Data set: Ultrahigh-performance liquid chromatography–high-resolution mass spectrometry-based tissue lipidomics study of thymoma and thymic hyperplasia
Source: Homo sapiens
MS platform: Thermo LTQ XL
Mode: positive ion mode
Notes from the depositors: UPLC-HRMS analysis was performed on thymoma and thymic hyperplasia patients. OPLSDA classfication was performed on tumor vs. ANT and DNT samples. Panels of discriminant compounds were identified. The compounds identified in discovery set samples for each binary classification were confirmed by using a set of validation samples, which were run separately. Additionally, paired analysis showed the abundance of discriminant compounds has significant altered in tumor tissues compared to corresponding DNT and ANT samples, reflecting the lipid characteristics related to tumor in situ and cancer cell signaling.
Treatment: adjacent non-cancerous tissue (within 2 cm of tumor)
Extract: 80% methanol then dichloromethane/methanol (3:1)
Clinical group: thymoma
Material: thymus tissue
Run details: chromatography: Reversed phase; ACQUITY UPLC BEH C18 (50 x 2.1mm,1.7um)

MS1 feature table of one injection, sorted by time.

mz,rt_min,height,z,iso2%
315.372,17.02,1.3e4,-,-
196.749,17.02,1.3e4,-,-
196.910,17.02,1.1e4,-,-
903.949,17.02,8.5e3,-,-
900.719,17.03,4.8e4,1,37
103.316,17.03,4.2e4,-,-
956.860,17.03,3.2e4,1,-
848.697,17.03,2.1e4,-,-
874.643,17.03,1.8e4,3,-
944.823,17.03,1.7e4,-,-
877.763,17.03,1.2e4,-,-
601.484,17.03,1.1e4,-,-
755.229,17.03,7.3e3,-,-
102.981,17.05,5.4e4,-,-
921.726,17.05,5.0e4,-,-
848.837,17.05,2.0e4,-,-
856.773,17.05,2.0e4,1,-
849.718,17.05,1.5e4,-,-
853.723,17.06,5.0e4,1,-
198.710,17.06,2.3e4,-,-
907.758,17.06,2.1e4,-,-
601.462,17.06,1.1e4,-,-
1115.031,17.06,1.1e4,-,-
923.733,17.06,9.0e3,-,-
870.701,17.06,7.8e3,-,-
186.043,17.08,1.0e4,-,-
844.736,17.08,6.1e3,-,-
172.096,17.08,5.0e3,-,-
103.092,17.09,2.4e4,-,-
931.769,17.09,1.3e4,1,-
870.752,17.11,9.1e3,-,-
980.861,17.12,3.2e4,1,23
978.845,17.12,1.6e4,1,-
750.730,17.12,1.1e4,1,-
151.061,17.12,8.5e3,-,-
105.871,17.12,6.8e3,-,-
187.126,17.12,5.9e3,-,-
112.075,17.12,5.3e3,-,-
146.117,17.12,4.1e3,-,-
146.081,17.12,3.8e3,-,-
196.912,17.12,3.4e3,-,-
942.845,17.14,2.9e4,1,-
867.738,17.14,2.0e4,1,-
893.753,17.14,1.7e4,1,25
909.726,17.14,6.9e3,1,-
815.707,17.14,6.1e3,-,-
151.096,17.14,5.6e3,-,-
516.422,17.14,5.5e3,-,-
807.725,17.14,5.4e3,-,-
883.711,17.14,5.1e3,1,-
596.597,17.14,5.0e3,-,-
531.348,17.14,4.4e3,-,-
832.772,17.14,3.9e3,-,-
104.106,17.15,2.8e4,-,-
841.723,17.15,1.4e4,1,-
173.201,17.15,5.3e3,-,-
830.727,17.15,4.7e3,-,-
188.127,17.15,4.0e3,-,-
152.070,17.15,3.7e3,-,-
416.372,17.15,3.7e3,-,-
958.785,17.15,3.6e3,-,-
324.216,17.17,4.0e4,1,-
436.340,17.17,3.4e4,1,-
130.158,17.17,2.2e4,-,-
708.508,17.17,8.2e3,1,-
124.039,17.17,5.9e3,-,-
236.112,17.17,5.3e3,-,-
881.835,17.17,4.8e3,-,-
113.107,17.19,7.8e3,-,-
827.777,17.19,7.3e3,-,-
338.341,17.19,4.4e3,-,-
250.972,17.20,6.4e3,-,-
111.091,17.20,5.8e3,-,-
758.217,17.20,4.4e3,-,-
944.858,17.22,9.8e3,-,-
941.835,17.22,5.7e3,-,-
103.540,17.23,4.3e4,-,-
850.738,17.25,2.6e4,1,-
877.935,17.25,1.9e4,-,-
880.837,17.25,1.1e4,-,-
944.847,17.25,1.0e4,-,-
100.312,17.25,9.8e3,-,-
304.299,17.25,7.5e3,-,-
103.205,17.26,6.8e4,-,-
897.728,17.26,4.3e4,1,21
923.742,17.26,3.3e4,-,-
219.203,17.26,3.3e4,2,-
877.715,17.26,3.2e4,-,-
103.316,17.26,2.9e4,-,-
219.453,17.26,2.0e4,-,-
903.749,17.26,1.8e4,-,-
920.823,17.26,1.8e4,1,-
877.651,17.26,1.6e4,-,-
603.493,17.26,1.3e4,-,-
877.556,17.26,1.2e4,3,-
876.520,17.26,1.1e4,2,-
222.419,17.26,1.1e4,-,-
885.785,17.26,7.4e3,-,-
374.362,17.26,6.9e3,-,-
524.666,17.26,5.8e3,-,-
903.059,17.26,5.7e3,-,-
222.542,17.26,5.6e3,-,-
228.195,17.26,5.1e3,-,-
283.839,17.26,4.6e3,-,-
956.860,17.28,7.6e4,1,-
283.741,17.28,3.2e4,-,-
225.707,17.28,2.6e4,2,-
198.712,17.28,2.1e4,-,-
225.957,17.28,1.5e4,-,-
931.876,17.28,1.4e4,-,-
877.641,17.28,1.4e4,-,-
212.699,17.28,1.1e4,-,-
219.328,17.28,8.9e3,-,-
241.443,17.28,8.2e3,-,-
256.175,17.28,8.1e3,-,-
903.635,17.28,8.1e3,-,-
198.717,17.28,7.9e3,-,-
902.868,17.29,6.8e4,1,46
876.860,17.29,6.3e4,1,33
902.876,17.29,5.2e4,1,34
876.737,17.29,5.1e4,1,26
902.747,17.29,4.2e4,1,-
196.830,17.29,3.3e4,-,-
878.768,17.29,2.6e4,-,-
902.712,17.29,2.3e4,-,-
871.715,17.29,1.4e4,1,-
928.859,17.29,1.2e4,-,-
876.574,17.29,1.1e4,3,-
603.476,17.29,1.0e4,-,-
859.770,17.29,8.5e3,-,-
577.478,17.29,7.3e3,-,-
196.749,17.29,7.2e3,-,-
198.719,17.29,6.4e3,-,-
577.443,17.29,6.2e3,-,-
196.909,17.29,6.0e3,-,-
102.125,17.29,5.4e3,-,-
959.846,17.29,5.2e3,-,-
196.828,17.31,3.8e4,-,-
850.748,17.31,3.6e4,1,-
924.745,17.31,2.4e4,1,-
198.710,17.31,2.1e4,-,-
902.945,17.31,1.5e4,-,-
986.909,17.31,8.6e3,-,-
280.096,17.31,5.5e3,-,-
283.644,17.31,5.0e3,-,-
855.739,17.32,4.1e4,1,-
858.789,17.32,3.0e4,1,-
832.773,17.32,2.5e4,1,-
946.838,17.32,1.2e4,1,-
933.782,17.32,9.3e3,-,-
829.723,17.32,8.4e3,-,-
852.817,17.34,1.7e4,-,-
792.705,17.34,8.7e3,-,-
780.705,17.35,7.7e3,-,-
980.861,17.35,6.5e3,-,-
982.878,17.38,9.1e3,1,-
943.848,17.38,5.8e3,-,-
886.819,17.38,5.7e3,-,-
944.861,17.40,2.2e4,1,-
895.769,17.40,1.4e4,-,-
860.804,17.40,1.2e4,1,-
478.290,17.40,6.0e3,-,-
808.774,17.40,5.9e3,-,-
868.821,17.40,5.9e3,-,-
834.788,17.42,8.9e3,1,-
869.754,17.42,7.5e3,-,-
888.833,17.42,4.3e3,-,-
911.743,17.42,3.4e3,-,-
778.761,17.45,8.3e3,1,-
858.757,17.45,7.2e3,1,-
642.601,17.45,3.9e3,-,-
413.264,17.46,4.0e3,-,-
273.016,17.46,3.8e3,-,-
781.709,17.46,3.7e3,-,-
951.773,17.50,4.9e3,-,-
103.429,17.51,4.3e4,-,-
925.758,17.51,3.0e4,1,24
103.540,17.51,2.6e4,-,-
935.800,17.51,1.4e4,1,15
904.909,17.51,9.9e3,-,-
888.873,17.51,4.2e3,-,-
887.792,17.51,3.4e3,-,-
103.653,17.53,6.6e4,-,-
879.846,17.53,9.1e3,-,-
948.854,17.53,7.3e3,1,-
984.891,17.53,5.7e3,-,-
226.461,17.53,4.2e3,-,-
961.860,17.53,3.5e3,-,-
100.762,17.55,7.7e4,-,-
103.764,17.55,3.7e4,-,-
226.211,17.55,8.0e3,-,-
882.823,17.55,6.3e3,-,-
879.754,17.55,5.1e3,-,-
219.707,17.55,4.2e3,-,-
883.769,17.56,5.0e4,1,-
899.743,17.56,1.4e4,1,-
100.873,17.56,1.3e4,-,-
766.689,17.56,5.9e3,-,-
988.921,17.56,4.2e3,-,-
822.788,17.56,3.4e3,1,-
